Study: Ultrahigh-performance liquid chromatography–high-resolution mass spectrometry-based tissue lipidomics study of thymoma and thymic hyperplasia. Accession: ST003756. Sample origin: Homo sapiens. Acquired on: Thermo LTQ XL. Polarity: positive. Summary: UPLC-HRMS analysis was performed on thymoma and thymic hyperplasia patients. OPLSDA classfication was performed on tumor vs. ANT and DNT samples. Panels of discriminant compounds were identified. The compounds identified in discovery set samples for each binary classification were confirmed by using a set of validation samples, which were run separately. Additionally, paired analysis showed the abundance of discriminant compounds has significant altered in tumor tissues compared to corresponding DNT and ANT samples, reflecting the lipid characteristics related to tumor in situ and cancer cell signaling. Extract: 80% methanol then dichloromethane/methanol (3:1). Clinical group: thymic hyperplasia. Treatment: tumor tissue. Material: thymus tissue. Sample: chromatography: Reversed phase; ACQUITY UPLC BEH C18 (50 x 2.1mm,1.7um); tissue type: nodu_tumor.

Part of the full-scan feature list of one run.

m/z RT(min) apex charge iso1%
873.637 16.73 1.2e4 - -
881.763 16.73 1.2e4 - -
899.003 16.73 1.1e4 - -
939.806 16.73 1.0e4 - -
198.697 16.73 8.3e3 - -
198.694 16.73 8.2e3 - -
899.937 16.73 8.1e3 - -
241.443 16.73 7.7e3 - -
190.770 16.73 7.4e3 - -
599.466 16.73 5.7e3 - -
916.791 16.73 4.7e3 - -
919.709 16.74 2.3e4 1 65
893.695 16.74 2.3e4 1 78
898.887 16.74 1.9e4 1 65
273.493 16.74 1.8e4 - -
100.313 16.74 1.6e4 - -
898.903 16.74 1.5e4 1 82
882.759 16.74 1.1e4 - -
956.862 16.74 9.0e3 - -
198.680 16.74 8.8e3 - -
218.138 16.74 7.7e3 - -
941.831 16.74 7.5e3 - -
752.711 16.74 5.4e3 - -
280.263 16.74 5.0e3 - -
877.722 16.76 6.9e4 1 53
957.864 16.76 9.8e3 - -
930.840 16.76 7.9e3 - -
265.195 16.76 5.9e3 - -
360.361 16.77 6.0e3 - -
940.811 16.77 5.6e3 - -
175.163 16.77 5.3e3 - -
151.096 16.77 4.3e3 - -
832.238 16.77 3.6e3 - -
186.043 16.79 6.1e3 - -
228.149 16.79 4.5e3 - -
128.070 16.79 3.4e3 - -
174.127 16.79 3.2e3 - -
109.075 16.81 3.6e3 - -
122.096 16.82 5.0e3 - -
660.638 16.82 3.6e3 - -
352.247 16.82 3.6e3 - -
112.075 16.82 3.2e3 - -
103.122 16.84 1.3e4 - -
105.648 16.84 1.1e4 3 23
865.722 16.84 6.5e3 1 53
839.707 16.84 6.2e3 - -
734.735 16.84 4.3e3 - -
139.049 16.84 3.1e3 - -
978.845 16.85 6.7e4 1 65
324.216 16.85 6.0e4 - -
102.757 16.85 3.2e4 - -
141.113 16.85 7.1e3 - -
144.065 16.85 5.7e3 - -
927.793 16.85 4.6e3 - -
464.371 16.85 3.8e3 - -
272.937 16.85 3.7e3 - -
912.797 16.87 2.4e4 1 76
102.869 16.87 1.8e4 - -
130.158 16.87 1.5e4 - -
940.828 16.87 1.5e4 - -
105.871 16.87 9.1e3 - -
929.751 16.87 7.9e3 1 73
158.964 16.87 5.5e3 - -
891.737 16.87 4.4e3 - -
151.061 16.87 4.0e3 - -
250.971 16.87 3.8e3 - -
709.512 16.87 3.7e3 - -
186.148 16.87 3.5e3 - -
945.726 16.87 3.4e3 - -
100.075 16.87 3.3e3 - -
436.340 16.89 4.3e4 1 20
813.692 16.89 7.4e3 1 45
840.711 16.89 3.7e3 - -
839.778 16.90 5.3e3 - -
544.455 16.90 4.3e3 - -
194.060 16.90 3.8e3 - -
114.065 16.92 5.3e3 - -
187.126 16.92 4.8e3 - -
103.428 16.95 8.0e3 - -
874.921 16.97 2.4e4 1 88
848.824 16.97 1.5e4 - -
857.759 16.97 6.3e3 - -
944.825 16.97 6.2e3 - -
283.741 16.98 3.9e4 - -
956.858 16.98 2.6e4 1 94
198.687 16.98 2.4e4 - -
958.878 16.98 1.6e4 1 46
875.070 16.98 1.4e4 - -
221.915 16.98 1.3e4 - -
875.087 16.98 9.1e3 - -
1142.286 16.98 8.3e3 - -
877.276 16.98 7.5e3 - -
487.038 16.98 7.3e3 - -
869.699 16.98 7.1e3 - -
222.038 16.98 7.0e3 - -
984.889 16.98 6.7e3 1 94
900.502 16.98 5.6e3 - -
901.836 17.00 5.1e4 - -
905.751 17.00 4.9e4 1 76
196.799 17.00 3.9e4 - -
218.699 17.00 3.5e4 2 21
225.203 17.00 2.5e4 2 47
218.950 17.00 1.9e4 - -
794.746 17.00 1.8e4 - -
429.244 17.00 1.7e4 - -
225.453 17.00 1.4e4 - -
875.166 17.00 1.3e4 2 137
884.773 17.00 1.1e4 - -
874.536 17.00 9.4e3 - -
212.195 17.00 8.8e3 - -
874.525 17.00 8.6e3 2 134
241.451 17.00 8.2e3 - -
315.364 17.00 8.1e3 - -
901.634 17.00 7.8e3 3 103
218.824 17.00 7.7e3 - -
918.811 17.00 7.2e3 - -
198.698 17.00 6.9e3 - -
100.537 17.01 2.3e4 - -
921.726 17.01 2.3e4 1 61
198.689 17.01 2.2e4 - -
825.759 17.01 1.8e4 - -
618.110 17.01 1.4e4 - -
900.962 17.01 1.1e4 - -
965.795 17.01 1.1e4 - -
103.092 17.01 8.8e3 - -
198.681 17.01 8.2e3 - -
318.299 17.01 7.0e3 - -
865.753 17.01 4.6e3 - -
198.608 17.01 4.6e3 - -
196.801 17.03 3.1e4 - -
902.783 17.03 2.9e4 - -
895.711 17.03 2.8e4 1 63
102.981 17.03 2.7e4 - -
190.777 17.03 7.0e3 - -
196.721 17.03 6.4e3 - -
853.724 17.04 1.7e4 1 75
198.691 17.04 1.5e4 - -
856.773 17.04 1.1e4 - -
603.500 17.04 9.6e3 - -
281.326 17.04 6.8e3 - -
228.195 17.04 4.7e3 - -
768.704 17.06 5.8e3 - -
978.845 17.07 1.1e4 1 53
806.720 17.07 7.8e3 - -
166.086 17.07 3.1e3 - -
818.719 17.09 6.3e3 1 57
766.689 17.09 4.2e3 - -
250.971 17.09 3.4e3 - -
180.080 17.09 3.4e3 - -
980.860 17.11 2.8e4 1 58
709.513 17.11 5.4e3 - -
780.741 17.11 3.7e3 - -
121.117 17.11 3.4e3 - -
867.738 17.12 5.4e3 1 71
352.247 17.12 3.9e3 - -
294.981 17.12 3.8e3 - -
914.813 17.14 4.6e4 1 57
942.844 17.14 2.0e4 1 60
870.753 17.14 6.9e3 - -
780.704 17.14 5.5e3 - -
544.455 17.14 4.6e3 - -
101.871 17.14 4.4e3 - -
256.175 17.14 4.0e3 - -
844.739 17.14 3.9e3 - -
318.942 17.14 3.3e3 - -
832.774 17.14 3.2e3 - -
865.781 17.14 3.2e3 - -
136.061 17.15 7.7e3 - -
841.723 17.15 6.9e3 - -
893.752 17.15 5.1e3 1 65
272.937 17.15 4.2e3 - -
388.341 17.15 4.0e3 - -
436.340 17.17 5.4e4 - -
829.722 17.17 1.3e4 1 60
880.830 17.17 9.2e3 - -
158.964 17.17 5.8e3 - -
845.696 17.19 5.5e3 - -
228.989 17.19 3.4e3 - -
852.774 17.20 3.5e3 - -
103.652 17.24 6.9e3 - -
933.783 17.24 4.7e3 - -
103.205 17.25 3.8e4 - -
877.730 17.25 2.3e4 1 29
103.316 17.25 1.8e4 - -
794.754 17.25 9.2e3 - -
121.119 17.25 7.4e3 - -
859.772 17.25 6.8e3 - -
118.122 17.25 5.9e3 - -
603.489 17.25 4.7e3 - -
219.328 17.25 4.2e3 - -
1111.665 17.25 4.1e3 - -
103.540 17.27 5.7e4 - -
196.800 17.27 2.4e4 - -
283.741 17.27 2.2e4 - -
879.837 17.27 2.2e4 - -
219.203 17.27 1.9e4 2 19
923.742 17.27 1.8e4 1 70
100.761 17.27 1.6e4 - -
198.691 17.27 1.5e4 - -
225.707 17.27 1.4e4 2 47
219.454 17.27 1.0e4 - -
877.672 17.27 1.0e4 - -
881.822 17.27 9.6e3 - -
961.897 17.27 8.7e3 - -
225.957 17.27 8.2e3 - -
222.419 17.27 5.5e3 - -
946.840 17.27 5.1e3 - -
934.790 17.27 4.7e3 - -
577.468 17.27 4.1e3 - -
190.779 17.27 4.1e3 - -
524.415 17.27 3.5e3 - -
881.753 17.28 5.7e4 1 72
907.767 17.28 3.9e4 1 69
897.728 17.28 2.2e4 1 63
198.689 17.28 1.2e4 - -
906.813 17.28 1.1e4 - -
960.894 17.28 7.9e3 - -
577.484 17.28 7.3e3 - -
198.681 17.28 7.2e3 - -
603.474 17.28 6.4e3 - -
903.682 17.28 5.7e3 - -
196.880 17.28 5.6e3 - -
151.096 17.28 5.1e3 - -
212.699 17.28 4.9e3 - -
846.291 17.28 3.5e3 - -
855.739 17.30 1.7e4 1 60
902.938 17.30 8.5e3 - -
876.630 17.30 8.0e3 3 118
198.684 17.30 7.3e3 - -
603.500 17.30 5.1e3 - -
871.715 17.30 5.0e3 - -
877.761 17.31 1.5e4 - -
876.661 17.31 1.0e4 1 70
876.935 17.31 1.0e4 - -
904.914 17.31 7.1e3 - -
618.103 17.31 6.8e3 - -
832.772 17.31 5.5e3 - -
920.826 17.31 5.4e3 - -
986.907 17.31 4.9e3 - -
194.060 17.31 4.4e3 - -
884.802 17.31 4.2e3 - -
858.789 17.33 1.2e4 1 51
502.290 17.33 1.1e4 1 51
959.880 17.33 9.4e3 - -
784.750 17.33 6.5e3 - -
684.202 17.33 4.5e3 - -
196.796 17.34 1.1e4 - -
785.754 17.34 5.6e3 - -
724.523 17.34 4.4e3 - -
924.798 17.36 5.9e3 1 54
870.754 17.36 4.0e3 - -
478.290 17.38 1.5e4 1 20
916.829 17.39 3.8e4 1 72
982.877 17.39 6.7e3 1 60
121.119 17.39 5.8e3 - -
700.524 17.39 5.3e3 - -
860.803 17.39 5.3e3 1 55
895.767 17.39 4.0e3 - -
944.859 17.41 1.9e4 1 63
793.708 17.41 4.0e3 - -
888.832 17.41 3.3e3 1 50
196.802 17.43 7.7e3 - -
852.775 17.43 6.8e3 - -
857.754 17.46 2.6e4 1 45
880.863 17.46 7.7e3 - -
853.837 17.46 6.5e3 - -
873.726 17.46 6.2e3 1 67
834.788 17.46 6.0e3 1 59
880.876 17.46 4.5e3 - -
103.429 17.51 2.2e4 - -
103.540 17.51 1.1e4 3 27
935.799 17.51 5.5e3 - -
103.653 17.55 5.6e4 - -
100.762 17.55 5.1e4 - -
103.764 17.55 3.3e4 - -
909.784 17.55 2.9e4 1 57
925.758 17.55 9.0e3 1 49
879.791 17.55 4.7e3 1 71
879.851 17.55 4.2e3 - -
933.899 17.55 3.3e3 - -
226.211 17.55 3.2e3 - -
883.770 17.56 1.8e4 1 47
909.853 17.56 1.2e4 - -
984.891 17.56 6.1e3 - -
899.744 17.58 4.0e3 - -
126.054 17.58 3.6e3 - -
502.290 17.60 7.2e3 - -
794.738 17.60 3.8e3 - -
786.766 17.61 9.4e3 1 55
920.860 17.65 2.1e4 1 56
862.818 17.65 4.9e3 1 66
918.845 17.67 2.2e4 - -
946.875 17.67 1.2e4 - -
890.847 17.67 4.2e3 1 71
892.830 17.68 3.4e4 1 52
100.986 17.70 2.7e4 - -
885.785 17.70 1.5e4 1 48
101.098 17.70 1.5e4 - -
836.803 17.70 5.6e3 1 40
901.765 17.70 3.3e3 1 77
116.143 17.74 6.8e4 - -
960.892 17.79 4.4e4 1 60
986.907 17.79 9.0e3 1 63
100.762 17.81 2.4e4 - -
103.877 17.81 1.5e4 - -
100.874 17.81 1.3e4 - -
911.799 17.81 9.1e3 1 47
103.988 17.81 7.3e3 - -
198.693 17.83 5.2e3 - -
927.773 17.83 3.3e3 1 76
